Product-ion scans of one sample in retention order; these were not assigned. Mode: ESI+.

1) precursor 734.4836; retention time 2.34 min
	74.097 100
	147.186 13
	183.162 52
	185.159 49
	294.224 4

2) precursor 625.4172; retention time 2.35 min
	74.097 100
	147.186 10
	183.162 20
	185.160 34

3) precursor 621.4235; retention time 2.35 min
	74.097 100
	147.186 9
	183.162 49
	185.159 12

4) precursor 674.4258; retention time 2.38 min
	54.021 4
	74.097 100
	133.098 4
	147.185 7
	183.163 82
	185.160 15
	504.514 4

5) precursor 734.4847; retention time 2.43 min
	74.097 100
	147.186 12
	183.162 48
	185.159 53
	294.226 4

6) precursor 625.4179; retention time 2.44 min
	74.097 100
	147.186 10
	183.162 23
	185.160 39

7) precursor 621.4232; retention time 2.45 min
	74.097 100
	147.186 10
	183.162 58
	185.159 15

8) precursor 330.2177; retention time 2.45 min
	57.071 11
	74.097 100
	84.081 7
	257.129 23

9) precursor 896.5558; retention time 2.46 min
	74.097 100
	147.185 15
	183.162 92
	185.160 54
	401.292 11
	403.291 27
	405.288 15
	475.778 4

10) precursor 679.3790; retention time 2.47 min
	74.097 64
	96.079 8
	132.055 100
	134.052 16
	147.185 5
	183.162 16
	185.159 5
	205.144 19
	241.120 16
	243.118 4
	249.130 5
	299.906 5
	350.186 6
	352.182 5
	532.872 5

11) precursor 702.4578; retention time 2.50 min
	53.000 4
	74.097 100
	113.094 5
	147.185 15
	183.162 80
	185.159 18
	225.236 5
	291.781 5
	298.931 5
	303.323 10

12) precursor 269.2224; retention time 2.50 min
	57.071 12
	74.097 100
	86.097 7
	170.061 4
	228.178 5
	240.138 6
	241.095 7
	241.133 9
	251.118 7

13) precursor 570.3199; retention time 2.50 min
	74.097 88
	96.079 14
	111.975 6
	132.055 100
	134.052 27
	183.163 10
	205.143 10
	234.208 7

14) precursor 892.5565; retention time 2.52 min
	74.097 63
	147.186 14
	183.162 100
	185.159 13
	292.226 9
	401.294 24
	403.290 14

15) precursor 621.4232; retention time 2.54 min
	74.097 100
	147.186 9
	183.162 52
	185.159 13

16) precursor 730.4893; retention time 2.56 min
	74.097 100
	147.186 13
	183.162 91
	185.159 17
	292.229 5

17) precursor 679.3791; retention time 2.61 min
	74.097 76
	96.079 15
	132.055 100
	134.052 24
	141.158 4
	183.162 26
	205.144 17
	207.139 5
	241.121 17
	243.118 9
	286.255 4
	312.800 4
	350.186 8
	352.187 6

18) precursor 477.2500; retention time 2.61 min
	57.071 9
	74.097 100
	130.065 4
	165.066 11
	259.108 19

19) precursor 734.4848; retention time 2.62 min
	74.097 100
	75.100 4
	147.186 15
	183.162 57
	185.159 55

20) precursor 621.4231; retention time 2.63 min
	74.097 100
	147.186 9
	183.162 54
	185.159 13

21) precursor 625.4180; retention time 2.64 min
	74.097 100
	147.186 11
	183.162 29
	185.159 42

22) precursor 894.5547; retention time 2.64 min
	74.097 76
	147.186 16
	183.162 100
	185.160 29
	292.228 7
	401.294 18
	403.292 25

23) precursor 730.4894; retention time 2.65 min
	74.097 100
	147.186 14
	183.162 84
	185.159 17
	292.227 5

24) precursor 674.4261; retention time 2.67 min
	74.097 100
	103.063 5
	147.186 13
	183.162 87
	185.159 14
	197.144 6
	201.076 4
	221.130 12
	223.943 4
	233.082 4

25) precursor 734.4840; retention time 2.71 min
	74.097 100
	147.186 14
	183.163 46
	185.159 44

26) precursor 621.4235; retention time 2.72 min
	74.097 100
	147.186 9
	183.162 54
	185.159 14

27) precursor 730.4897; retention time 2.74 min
	74.097 100
	147.186 13
	183.162 90
	185.159 17
	292.229 5

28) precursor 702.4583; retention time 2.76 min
	74.097 100
	147.185 11
	153.956 5
	165.860 5
	183.162 80
	185.159 14
	388.470 5
	397.934 5
	463.338 5

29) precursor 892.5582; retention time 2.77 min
	74.097 71
	147.186 12
	183.162 100
	185.159 12
	292.228 8
	401.294 23
	403.290 12

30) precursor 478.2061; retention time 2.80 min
	70.066 13
	74.097 22
	136.124 6
	222.121 100
	248.100 11
	303.333 11
	405.189 45
	417.833 6
	434.215 15
	478.204 34

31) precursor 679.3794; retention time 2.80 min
	66.060 4
	74.097 57
	96.079 7
	132.055 100
	134.052 23
	147.185 7
	183.162 27
	185.160 8
	205.144 10
	219.240 13
	241.121 11
	243.119 8
	350.185 8
	352.182 7
	367.072 9
	385.039 10
	451.277 4

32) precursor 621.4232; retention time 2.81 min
	74.097 100
	147.186 10
	183.162 51
	185.159 12

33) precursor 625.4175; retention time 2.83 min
	74.097 100
	147.186 11
	183.163 27
	185.160 36

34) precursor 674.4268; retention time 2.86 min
	74.097 100
	84.047 5
	147.185 13
	183.163 78
	185.159 17
	312.118 5
	447.459 4
	582.174 5

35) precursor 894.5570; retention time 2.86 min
	74.097 81
	147.186 18
	183.162 100
	185.159 32
	292.228 11
	294.225 8
	401.294 19
	403.291 27
	405.290 6

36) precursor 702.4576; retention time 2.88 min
	74.097 100
	90.930 4
	103.991 5
	147.186 16
	183.163 83
	185.160 16
	217.767 37
	303.324 7
	602.951 5

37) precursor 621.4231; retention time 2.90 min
	74.097 100
	147.186 11
	183.162 53
	185.159 12

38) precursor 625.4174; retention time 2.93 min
	74.097 100
	147.185 11
	183.162 22
	185.159 33

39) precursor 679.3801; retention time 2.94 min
	74.097 67
	96.079 8
	132.055 100
	134.052 17
	147.186 6
	183.162 16
	185.024 4
	185.160 7
	205.145 14
	241.121 12
	243.118 7
	350.189 7

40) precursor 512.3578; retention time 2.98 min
	74.097 100
	147.186 6
	183.162 24
	185.160 12
	219.886 9

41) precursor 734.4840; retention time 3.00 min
	74.097 100
	147.186 16
	183.162 59
	185.159 49
	219.831 7
	294.224 5

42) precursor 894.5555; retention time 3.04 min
	74.097 66
	147.186 16
	183.162 100
	185.160 30
	292.228 5
	294.224 6
	303.308 5
	401.292 11
	403.293 18
	405.292 5

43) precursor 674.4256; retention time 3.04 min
	74.097 100
	74.878 4
	90.078 5
	109.018 4
	134.855 4
	147.185 12
	183.162 82
	185.159 13
	220.169 15
	244.802 4
	610.864 5

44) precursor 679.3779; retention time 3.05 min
	74.097 69
	96.079 12
	102.013 4
	110.061 5
	132.055 100
	134.052 20
	147.185 6
	183.163 20
	185.160 6
	205.143 14
	241.120 10
	243.118 6
	339.949 5
	350.187 5
	352.183 13

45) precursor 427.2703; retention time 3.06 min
	57.071 13
	74.097 100
	167.118 9
	195.113 7
	303.320 6

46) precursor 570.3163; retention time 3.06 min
	74.097 92
	96.078 12
	130.032 6
	132.055 100
	134.052 35
	183.163 15
	205.144 16
	207.140 8
	241.122 7
	243.118 7
	286.160 6
	431.331 6

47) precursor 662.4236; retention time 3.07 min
	70.066 44
	151.050 22
	163.050 15
	219.112 26
	229.155 61
	236.139 47
	237.123 11
	264.133 11
	303.326 14
	326.208 100
	487.317 4

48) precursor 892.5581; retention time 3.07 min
	74.097 69
	147.185 13
	183.162 100
	185.160 16
	221.823 6
	292.227 10
	401.295 26
	403.291 15

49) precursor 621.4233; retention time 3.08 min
	74.097 100
	147.186 11
	183.162 56
	185.159 13

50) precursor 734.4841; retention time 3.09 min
	74.097 100
	147.186 14
	183.162 54
	185.159 54
	219.834 5

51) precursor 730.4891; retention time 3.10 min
	74.097 100
	147.186 15
	183.162 88
	185.159 18
	292.229 5

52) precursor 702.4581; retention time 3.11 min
	64.046 6
	74.097 100
	147.185 15
	151.101 6
	183.162 85
	185.159 20
	215.185 6
	218.237 28
	267.320 6
	287.746 6
	303.327 11

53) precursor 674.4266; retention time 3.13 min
	74.097 100
	113.095 5
	147.185 12
	183.162 85
	185.159 21
	224.828 6
	334.889 5
	539.906 6

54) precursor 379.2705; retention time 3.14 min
	57.071 11
	74.097 100
	148.076 66
	261.160 22

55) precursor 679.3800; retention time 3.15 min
	74.097 65
	96.079 9
	132.055 100
	134.052 20
	147.185 7
	183.162 24
	185.160 6
	205.144 17
	241.121 11
	243.118 7
	303.329 4
	350.186 7
	352.181 7
	363.698 4
	582.351 4

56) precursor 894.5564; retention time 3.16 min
	74.097 82
	147.185 18
	183.162 100
	185.160 28
	222.772 5
	292.228 9
	294.225 6
	401.294 18
	403.290 22

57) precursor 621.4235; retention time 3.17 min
	74.097 100
	147.186 9
	183.162 50
	185.159 13

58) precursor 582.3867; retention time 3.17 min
	70.066 100
	74.097 14
	229.154 11
	281.149 12
	303.327 7
	326.207 19

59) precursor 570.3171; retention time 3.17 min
	74.097 88
	92.017 4
	96.079 6
	132.055 100
	134.052 28
	183.162 10
	205.144 11
	243.117 6

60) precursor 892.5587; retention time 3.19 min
	74.097 70
	147.185 10
	183.162 100
	185.159 14
	217.776 15
	217.801 6
	292.229 8
	303.325 4
	401.295 20
	403.289 15

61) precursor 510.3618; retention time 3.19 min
	70.066 47
	71.069 7
	74.097 100
	147.186 5
	183.162 29
	210.113 4
	218.122 10
	218.147 7
	303.319 5
	307.162 4

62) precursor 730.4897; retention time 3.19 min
	74.097 100
	147.186 14
	183.162 87
	185.159 17
	292.228 4

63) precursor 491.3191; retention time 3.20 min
	74.097 36
	97.884 6
	207.113 32
	345.062 5
	491.319 100

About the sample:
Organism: Bacillus subtilis
Treatment: untreated control
Data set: ChemProp2-Xenobiotic Metabolism
Tags: xenobiotic, sulfamethoxazole, sulfadimethoxine, asulam
